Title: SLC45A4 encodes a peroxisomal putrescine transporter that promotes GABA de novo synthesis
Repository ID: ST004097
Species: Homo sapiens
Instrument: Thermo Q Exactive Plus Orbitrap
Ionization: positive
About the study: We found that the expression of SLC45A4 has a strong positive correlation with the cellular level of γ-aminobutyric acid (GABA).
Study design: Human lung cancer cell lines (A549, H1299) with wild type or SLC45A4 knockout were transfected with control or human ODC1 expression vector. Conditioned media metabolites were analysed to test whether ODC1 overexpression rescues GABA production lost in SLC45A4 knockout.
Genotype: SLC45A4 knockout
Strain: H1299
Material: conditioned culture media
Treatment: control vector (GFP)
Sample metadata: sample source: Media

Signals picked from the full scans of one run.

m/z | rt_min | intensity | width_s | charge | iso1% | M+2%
371.252 | 17.63 | 8.9e4 | 65 | - | - | -
177.112 | 17.63 | 7.6e4 | 389 | - | - | -
429.275 | 17.63 | 5.4e4 | 2 | - | - | -
131.082 | 17.65 | 5.0e4 | 63 | - | - | -
459.304 | 17.65 | 1.0e5 | 84 | 2 | 45 | -
520.334 | 17.65 | 8.7e4 | 351 | - | - | -
200.023 | 17.65 | 6.1e4 | 69 | - | - | -
503.330 | 17.65 | 5.3e4 | 12 | - | - | -
437.793 | 17.65 | 4.6e4 | 4 | - | - | -
222.005 | 17.66 | 6.3e4 | 77 | - | - | -
433.284 | 17.66 | 5.6e4 | 62 | - | - | -
135.102 | 17.67 | 5.5e4 | 146 | - | - | -
564.360 | 17.67 | 5.9e4 | 267 | - | - | -
211.096 | 17.70 | 6.3e4 | 13 | - | - | -
241.105 | 17.70 | 4.7e4 | 18 | - | - | -
415.779 | 17.73 | 4.7e4 | 7 | - | - | -
416.286 | 17.73 | 1.2e5 | 178 | - | - | -
141.066 | 17.73 | 4.9e4 | 4 | - | - | -
301.141 | 17.73 | 4.7e4 | 17 | - | - | -
327.201 | 17.74 | 5.6e4 | 70 | - | - | -
438.379 | 17.74 | 4.7e4 | 18 | - | - | -
213.153 | 17.75 | 6.6e4 | 369 | - | - | -
318.264 | 17.75 | 6.6e4 | 220 | - | - | -
276.196 | 17.75 | 5.3e4 | 109 | - | - | -
280.175 | 17.75 | 4.6e4 | 23 | - | - | -
134.118 | 17.75 | 4.5e4 | 8 | - | - | -
227.139 | 17.75 | 1.5e5 | 184 | - | - | -
143.082 | 17.75 | 4.9e4 | 6 | - | - | -
127.087 | 17.77 | 1.4e5 | 383 | - | - | -
272.259 | 17.77 | 5.5e4 | 153 | - | - | -
267.172 | 17.77 | 4.5e4 | 4 | - | - | -
264.253 | 17.77 | 1.1e5 | 30 | - | - | -
395.239 | 17.77 | 5.2e4 | 37 | - | - | -
306.300 | 17.77 | 4.5e4 | 7 | - | - | -
255.207 | 17.79 | 4.6e4 | 18 | - | - | -
114.067 | 17.79 | 4.6e4 | 10 | - | - | -
99.081 | 17.79 | 4.4e4 | 19 | - | - | -
123.117 | 17.80 | 4.4e4 | 8 | - | - | -
239.164 | 17.81 | 6.3e4 | 36 | - | - | -
154.086 | 17.81 | 4.5e4 | 12 | - | - | -
212.128 | 17.83 | 5.1e4 | 39 | - | - | -
304.285 | 17.83 | 1.4e5 | 102 | - | - | -
302.269 | 17.83 | 6.1e4 | 146 | - | - | -
142.086 | 17.83 | 4.9e4 | 34 | - | - | -
209.154 | 17.83 | 4.6e4 | 6 | - | - | -
376.212 | 17.83 | 4.5e4 | 9 | - | - | -
284.295 | 17.85 | 5.2e4 | 13 | - | - | -
95.086 | 17.85 | 5.0e4 | 17 | - | - | -
228.150 | 17.85 | 6.9e4 | 135 | - | - | -
168.138 | 17.85 | 4.5e4 | 4 | - | - | -
247.227 | 17.87 | 7.7e4 | 43 | - | - | -
261.110 | 17.87 | 2.4e5 | 59 | - | - | -
257.179 | 17.87 | 1.0e5 | 424 | - | - | -
256.155 | 17.87 | 8.6e4 | 154 | - | - | -
211.097 | 17.87 | 8.2e4 | 20 | - | - | -
326.217 | 17.87 | 7.5e4 | 173 | - | - | -
227.212 | 17.87 | 6.6e4 | 36 | - | - | -
373.176 | 17.87 | 5.3e4 | 18 | - | - | -
429.369 | 17.87 | 5.0e4 | 5 | - | - | -
250.179 | 17.87 | 5.0e4 | 18 | - | - | -
105.043 | 17.87 | 4.4e4 | 17 | - | - | -
406.280 | 17.88 | 1.3e5 | 91 | - | - | -
230.248 | 17.88 | 1.2e5 | 30 | - | - | -
244.227 | 17.88 | 7.1e4 | 36 | - | - | -
394.301 | 17.88 | 6.7e4 | 7 | - | - | -
414.270 | 17.88 | 6.3e4 | 135 | - | - | -
196.133 | 17.88 | 5.7e4 | 87 | - | - | -
141.066 | 17.88 | 5.3e4 | 22 | - | - | -
399.178 | 17.88 | 5.1e4 | 16 | - | - | -
241.148 | 17.88 | 4.6e4 | 43 | - | - | -
237.144 | 17.89 | 9.6e4 | 622 | - | - | -
481.317 | 17.89 | 5.5e4 | 8 | - | - | -
186.149 | 17.89 | 4.9e4 | 185 | - | - | -
107.967 | 17.89 | 4.6e4 | 49 | - | - | -
163.133 | 17.90 | 2.1e5 | 178 | - | - | -
240.196 | 17.90 | 4.8e4 | 46 | - | - | -
393.298 | 17.90 | 2.8e5 | 9 | - | - | -
365.136 | 17.90 | 2.1e5 | 81 | - | - | -
392.288 | 17.90 | 1.0e5 | 11 | - | - | -
413.266 | 17.90 | 9.3e4 | 8 | - | - | -
392.265 | 17.90 | 7.2e4 | 93 | - | - | -
238.165 | 17.90 | 6.9e4 | 369 | - | - | -
151.087 | 17.90 | 6.4e4 | 72 | - | - | -
278.212 | 17.90 | 5.9e4 | 159 | - | - | -
214.180 | 17.90 | 5.7e4 | 34 | - | - | -
109.102 | 17.90 | 4.8e4 | 64 | - | - | -
233.079 | 17.91 | 9.9e4 | 43 | - | - | -
214.144 | 17.91 | 8.7e4 | 175 | - | - | -
416.374 | 17.91 | 8.4e4 | 11 | - | - | -
228.160 | 17.91 | 4.9e4 | 32 | - | - | -
449.338 | 17.91 | 4.8e4 | 4 | - | - | -
222.149 | 17.92 | 6.0e4 | 187 | - | - | -
120.056 | 17.94 | 7.5e4 | 423 | - | - | -
240.884 | 17.94 | 6.7e4 | 68 | - | - | -
384.326 | 17.94 | 5.8e4 | 11 | - | - | -
180.102 | 17.95 | 1.0e5 | 216 | - | - | -
477.369 | 17.97 | 8.9e4 | 7 | - | - | -
150.092 | 17.97 | 5.7e4 | 53 | - | - | -
344.207 | 17.97 | 5.2e4 | 40 | - | - | -
247.154 | 17.97 | 4.6e4 | 12 | - | - | -
